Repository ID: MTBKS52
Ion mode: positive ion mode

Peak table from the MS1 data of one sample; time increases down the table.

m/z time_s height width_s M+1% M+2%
111.986 254 1.6e1 4 - -
610.279 255 5.8e1 3 42 -
1837.414 257 6.8e1 3 - -
1836.445 257 4.5e1 3 - -
595.412 257 3.9e1 5 - -
1212.339 257 2.3e1 4 - -
1784.000 257 2.1e1 3 - -
618.160 257 1.7e1 4 - -
558.258 257 1.6e1 3 - -
650.103 257 4.6e1 5 - -
651.104 257 4.6e1 6 - -
529.052 257 2.6e1 6 - -
1214.319 257 1.8e1 3 - -
1191.350 258 2.6e1 3 - -
553.322 258 2.2e1 4 - -
650.094 258 4.4e1 4 - -
435.214 258 1.8e1 5 - -
945.656 258 1.5e1 4 93 -
617.156 259 6.0e1 4 - -
633.128 259 4.6e1 4 - -
325.046 259 2.0e1 3 - -
279.174 259 5.3e1 3 - -
787.235 259 3.6e1 3 - -
577.165 260 3.9e1 3 - -
186.962 260 2.8e1 5 - -
612.167 260 2.0e1 5 - -
339.074 261 5.1e1 5 - -
130.969 261 4.5e1 7 - -
611.172 261 4.1e1 8 - -
111.021 261 2.8e1 10 - -
158.010 261 1.7e1 6 - -
141.964 261 2.5e1 18 - -
593.163 262 2.8e1 3 - -
105.036 263 6.5e1 3 - -
536.232 263 5.8e1 3 - -
810.122 263 4.1e1 3 - -
756.198 264 5.0e1 2 - -
755.188 264 4.1e1 4 - -
518.232 264 2.8e1 8 - -
316.231 264 1.5e1 3 - -
143.112 264 2.9e1 3 - -
1434.302 264 2.3e1 3 - -
623.127 264 2.1e1 5 - -
1573.432 265 5.0e1 3 - -
625.426 265 4.8e1 4 - -
647.168 265 4.8e1 5 - -
1464.298 265 3.7e1 4 - -
559.068 265 1.8e1 4 - -
1413.397 265 5.5e1 2 - -
1874.542 265 5.0e1 3 59 -
802.215 265 2.8e1 6 - -
219.107 266 6.0e1 3 - -
801.197 266 4.9e1 3 - -
373.249 266 2.9e1 3 - -
565.166 266 4.1e1 6 - -
235.190 266 2.7e1 4 - -
649.148 266 2.6e1 5 - -
657.179 266 2.1e1 4 - -
840.139 266 2.1e1 4 - -
580.182 267 3.5e1 4 46 -
804.099 267 5.0e1 3 45 -
528.285 267 2.1e1 3 - -
340.058 267 2.0e1 3 - -
537.233 267 1.5e1 3 - -
209.089 268 2.2e1 3 - -
611.164 269 5.3e1 6 - -
496.228 269 5.2e1 3 - -
736.748 269 4.8e1 4 121 -
496.221 270 4.4e1 4 - -
536.235 271 6.7e1 6 - -
158.007 271 2.1e1 4 - -
112.018 271 1.5e1 8 - -
374.239 271 4.9e1 4 - -
715.145 272 6.0e1 4 - -
496.228 274 4.2e1 4 - -
758.214 274 4.5e1 3 - -
609.190 275 6.1e1 4 53 -
186.962 275 3.2e1 5 - -
112.022 275 1.5e1 6 - -
788.216 276 5.1e1 4 - -
302.214 276 5.2e1 3 - -
788.228 276 4.7e1 4 - -
461.775 276 4.5e1 2 - -
401.145 277 2.8e1 6 - -
111.988 277 1.7e1 5 - -
370.249 278 6.4e1 3 - -
356.233 278 5.6e1 3 - -
107.073 278 2.1e1 3 - -
554.227 278 3.2e1 3 - -
369.127 279 3.8e1 3 - -
670.185 279 2.8e1 4 - -
137.063 279 4.2e1 4 - -
468.240 280 6.3e1 3 - -
380.219 280 1.5e1 3 - -
596.167 280 4.4e1 4 - -
594.152 280 3.9e1 5 - -
597.156 280 2.3e1 3 - -
577.164 281 5.1e1 12 - -
707.225 281 2.3e1 3 - -
165.060 281 6.6e1 2 - -
375.013 281 2.4e1 3 - -
332.022 282 1.6e1 3 - -
263.099 283 3.3e1 3 - -
851.265 283 1.7e1 5 - -
141.965 283 3.0e1 18 - -
448.110 284 2.3e1 4 - -
437.992 285 2.8e1 2 - -
316.054 285 2.5e1 3 - -
156.974 285 1.5e1 5 - -
344.262 286 3.1e1 5 - -
787.227 287 3.1e1 3 - -
578.173 287 2.3e1 6 - -
578.162 288 3.3e1 7 - -
158.008 288 2.6e1 20 - -
285.174 288 2.1e1 3 - -
707.228 289 4.3e1 3 - -
207.071 289 4.6e1 3 - -
450.231 289 3.4e1 5 - -
375.009 290 6.2e1 3 - -
758.023 290 4.2e1 3 161 -
165.056 290 3.7e1 3 - -
1135.214 290 1.8e1 3 - -
855.149 291 7.0e1 3 - -
854.147 291 5.7e1 3 - -
851.260 291 2.4e1 3 - -
395.201 291 2.1e1 2 - -
428.082 291 3.0e1 5 - -
1541.443 292 6.1e1 4 - -
1571.443 292 5.7e1 3 - -
795.150 292 3.4e1 4 - -
813.181 292 2.7e1 3 - -
1626.388 292 2.5e1 3 - -
796.135 292 1.8e1 4 - -
1263.352 292 5.9e1 2 - -
770.210 292 5.4e1 4 - -
1233.337 292 1.5e1 3 - -
793.204 293 5.8e1 4 - -
797.671 293 5.5e1 3 - -
1594.354 293 5.1e1 3 98 66
1543.436 293 4.7e1 3 - -
1565.351 293 2.7e1 2 - -
799.164 293 2.6e1 5 - -
914.134 293 2.4e1 4 - -
793.216 293 6.0e1 4 - -
648.091 293 4.0e1 3 66 -
785.198 293 3.7e1 3 - -
649.090 293 3.0e1 5 - -
341.143 293 1.7e1 4 - -
130.973 294 3.6e1 5 - -
946.300 294 3.6e1 4 - -
787.206 294 2.3e1 4 - -
525.138 294 2.2e1 3 - -
414.076 294 1.9e1 5 - -
479.118 294 1.6e1 3 - -
467.244 294 1.5e1 4 - -
510.144 295 2.7e1 3 - -
463.128 295 6.3e1 4 - -
626.309 295 3.2e1 4 - -
851.267 295 2.6e1 3 - -
707.237 296 3.8e1 4 - -
384.197 296 3.3e1 3 - -
405.127 296 2.0e1 3 - -
677.210 297 4.8e1 5 - -
207.070 297 4.6e1 3 - -
625.195 297 2.5e1 4 - -
607.163 297 2.1e1 6 - -
712.268 297 2.0e1 5 - -
596.172 297 2.7e1 12 - -
495.137 298 5.0e1 3 - -
373.124 298 1.7e1 2 - -
355.125 298 7.0e1 4 - -
115.968 299 1.6e1 23 - -
182.196 300 5.0e1 5 - -
625.298 301 1.8e1 7 - -
534.218 301 2.4e1 4 - -
819.739 301 1.9e1 3 - -
795.424 301 1.5e1 3 - -
493.137 302 2.4e1 4 - -
820.063 302 1.5e1 2 - -
701.176 302 3.3e1 4 - -
673.212 302 2.2e1 5 - -
331.084 303 2.9e1 4 - -
655.197 303 5.6e1 3 - -
128.955 303 4.8e1 25 - -
186.961 303 3.2e1 9 - -
559.182 304 5.8e1 3 - -
597.288 304 3.3e1 4 - -
596.290 304 6.1e1 5 33 -
311.133 304 2.2e1 3 - -
689.223 304 1.8e1 4 - -
594.273 305 4.2e1 7 - -
141.964 306 3.6e1 23 - -
307.106 306 3.5e1 3 - -
186.964 306 3.3e1 10 - -
177.061 306 2.5e1 4 - -
127.044 306 2.0e1 4 - -
378.249 307 1.6e1 4 - -
130.971 308 5.3e1 35 - -
552.265 308 4.6e1 5 35 -
788.228 308 2.8e1 5 - -
594.274 309 6.8e1 5 - -
787.224 309 5.6e1 5 - -
393.211 309 5.0e1 4 - -
285.176 309 2.1e1 5 - -
110.020 311 1.6e1 18 - -
607.173 312 3.3e1 4 - -
158.008 312 2.2e1 17 - -
552.251 312 1.7e1 3 - -
283.160 312 3.8e1 2 - -
520.202 313 2.2e1 3 - -
449.111 313 1.7e1 4 - -
191.147 314 4.3e1 3 - -
463.126 314 2.8e1 3 - -
105.035 314 4.6e1 3 - -
333.207 314 1.9e1 3 - -
383.157 314 1.8e1 5 - -
550.238 315 3.0e1 6 - -
401.162 315 2.7e1 4 - -
163.038 316 2.0e1 3 - -
731.265 318 1.7e1 4 - -
1533.323 318 1.6e1 3 - -
101.059 318 1.5e1 5 - -
757.206 318 6.9e1 5 - -
1009.216 318 2.2e1 3 - -
525.132 319 4.0e1 5 - -
956.249 319 2.7e1 3 - -
999.228 319 2.3e1 3 - -
215.190 320 5.8e1 4 - -
351.078 320 5.0e1 4 - -
128.952 320 3.3e1 3 - -
515.166 321 2.4e1 3 - -
149.138 321 3.3e1 3 - -
137.098 321 2.8e1 3 - -
801.231 321 2.1e1 5 - -
835.273 324 4.2e1 3 - -
837.271 324 2.9e1 3 - -
158.007 324 2.5e1 7 - -
449.109 325 2.6e1 4 - -
186.963 327 3.6e1 11 - -
660.202 328 4.1e1 3 - -
158.009 328 2.4e1 4 - -
847.241 330 2.1e1 4 - -
128.955 330 4.4e1 11 - -
655.189 331 2.2e1 5 - -
821.274 331 1.6e1 5 - -
771.228 331 5.5e1 3 - -
773.235 331 1.5e1 5 - -
672.220 332 2.9e1 3 - -
514.151 332 2.0e1 3 - -
715.207 333 3.1e1 4 - -
772.233 333 2.4e1 5 - -
177.062 333 2.3e1 5 - -
557.176 334 5.5e1 4 - -
835.272 334 5.0e1 4 - -
592.213 334 2.1e1 2 - -
433.252 334 3.1e1 2 - -
751.082 334 2.9e1 3 - -
285.172 334 2.4e1 5 - -
595.301 334 2.4e1 3 - -
271.197 335 2.0e1 3 - -
130.010 335 1.5e1 8 - -
111.989 336 2.0e1 5 - -
171.999 336 1.6e1 9 - -
158.005 336 2.3e1 12 - -
111.982 338 1.9e1 4 - -
491.122 338 1.7e1 2 - -
297.226 339 2.2e1 4 - -
771.252 340 4.0e1 3 - -
769.215 340 4.8e1 5 - -
186.958 340 3.9e1 4 - -
770.206 341 1.8e1 4 - -
431.198 342 5.3e1 5 - -
741.209 342 4.3e1 3 - -
409.214 342 2.9e1 3 - -
186.962 343 3.7e1 20 - -
821.285 343 2.7e1 6 - -
285.171 345 5.3e1 3 - -
680.204 345 2.3e1 4 - -
285.176 345 5.4e1 4 - -
501.221 345 1.5e1 6 - -
330.082 347 3.4e1 4 - -
986.376 347 3.0e1 4 - -
1209.471 348 4.9e1 4 - -
666.224 348 4.2e1 3 - -
451.257 348 4.2e1 3 - -
635.290 348 3.3e1 3 - -
595.294 348 3.2e1 4 - -
271.194 348 6.4e1 3 - -
111.987 348 1.7e1 8 - -
1434.001 349 2.3e1 4 - -
468.243 350 4.4e1 3 - -
219.104 350 3.9e1 3 - -
759.210 351 3.0e1 3 - -
227.029 352 4.9e1 2 - -
165.029 352 2.4e1 2 - -
154.994 352 1.8e1 7 - -
113.967 352 5.8e1 38 - -
141.965 352 3.9e1 13 - -
1550.828 352 1.8e1 5 - -
329.988 354 6.5e1 3 - -
237.961 354 6.2e1 4 - -
171.154 354 1.5e1 4 - -
121.033 355 2.8e1 4 - -
232.981 355 1.7e1 3 - -
690.226 355 1.8e1 5 - -
689.204 356 4.5e1 2 - -
527.165 356 3.7e1 4 - -
358.148 356 4.7e1 3 - -
801.238 358 2.1e1 4 - -
186.964 359 3.7e1 4 - -
745.201 359 6.6e1 4 44 -
1310.211 361 2.3e1 4 - -
367.102 362 2.5e1 3 - -
631.170 362 5.2e1 3 49 -
169.982 362 1.5e1 6 - -
469.116 363 6.6e1 4 - -
353.089 363 3.3e1 6 - -
727.199 364 2.8e1 2 - -
114.974 364 1.5e1 4 - -
659.200 365 5.7e1 4 - -
331.090 365 1.9e1 6 - -
115.967 365 1.8e1 15 - -
671.196 366 3.0e1 4 - -
154.991 366 1.6e1 4 - -
629.137 367 5.1e1 3 - -
691.225 369 1.7e1 4 - -
282.057 369 1.6e1 3 - -
570.341 370 3.4e1 9 - -
141.963 372 3.5e1 20 - -
186.962 372 4.6e1 32 - -
154.993 372 1.8e1 6 - -
1123.148 373 1.6e1 6 - -
801.233 374 2.3e1 4 - -
113.967 377 5.8e1 27 - -
158.010 377 2.7e1 8 - -
141.963 377 3.5e1 5 - -
431.139 379 6.1e1 4 - -
807.340 379 1.6e1 4 - -
161.137 379 4.5e1 3 - -
771.229 379 1.7e1 4 - -
301.256 380 5.7e1 4 - -
613.170 380 2.4e1 4 - -
159.970 380 1.5e1 3 - -
128.954 380 5.6e1 13 - -
475.135 381 2.0e1 3 - -
775.219 383 2.3e1 4 - -
169.981 383 1.7e1 15 - -
802.245 384 5.1e1 5 - -
832.163 384 2.8e1 2 - -
833.177 384 2.3e1 2 - -
844.231 384 1.5e1 3 - -
778.237 384 6.5e1 4 64 -
556.163 384 4.3e1 4 - -
281.235 385 5.4e1 3 - -
810.292 385 4.5e1 3 - -
600.340 385 3.9e1 4 - -
521.281 385 2.1e1 4 - -
743.215 385 1.9e1 2 - -
1574.542 385 1.5e1 4 - -
195.143 386 3.7e1 4 - -
149.137 387 1.6e1 4 - -
749.242 387 2.4e1 3 - -
729.198 388 4.8e1 3 - -
269.139 388 1.9e1 6 - -
729.211 388 6.6e1 3 - -
158.007 388 2.5e1 17 - -
115.970 389 2.3e1 4 - -
597.294 392 2.5e1 3 - -
186.960 394 5.0e1 6 - -
112.016 394 2.6e1 3 - -
111.987 395 1.9e1 16 - -
114.973 396 1.5e1 5 - -
128.955 396 5.2e1 17 - -
567.316 397 5.4e1 4 - -
154.998 397 1.8e1 4 - -
800.306 397 4.7e1 3 - -
315.237 397 4.5e1 3 - -
141.963 397 4.0e1 7 - -
764.419 397 3.5e1 4 46 -
801.299 397 2.6e1 5 - -
729.364 397 2.4e1 3 - -
568.329 397 1.8e1 5 - -
301.258 398 3.9e1 3 - -
186.963 399 4.2e1 4 - -
283.246 399 1.5e1 4 - -
130.011 399 1.5e1 9 - -
112.962 399 1.5e1 6 - -
301.261 401 2.5e1 2 - -
141.963 404 3.9e1 16 - -
557.175 405 2.4e1 3 - -
154.993 405 1.7e1 4 - -
112.959 405 1.6e1 4 - -
159.969 405 1.6e1 9 - -
141.966 406 3.8e1 11 - -
128.953 410 4.9e1 14 - -
130.012 410 1.5e1 6 - -
130.970 410 6.3e1 75 - -
186.961 410 5.4e1 10 - -
111.986 410 2.3e1 16 - -
154.994 413 1.8e1 3 - -
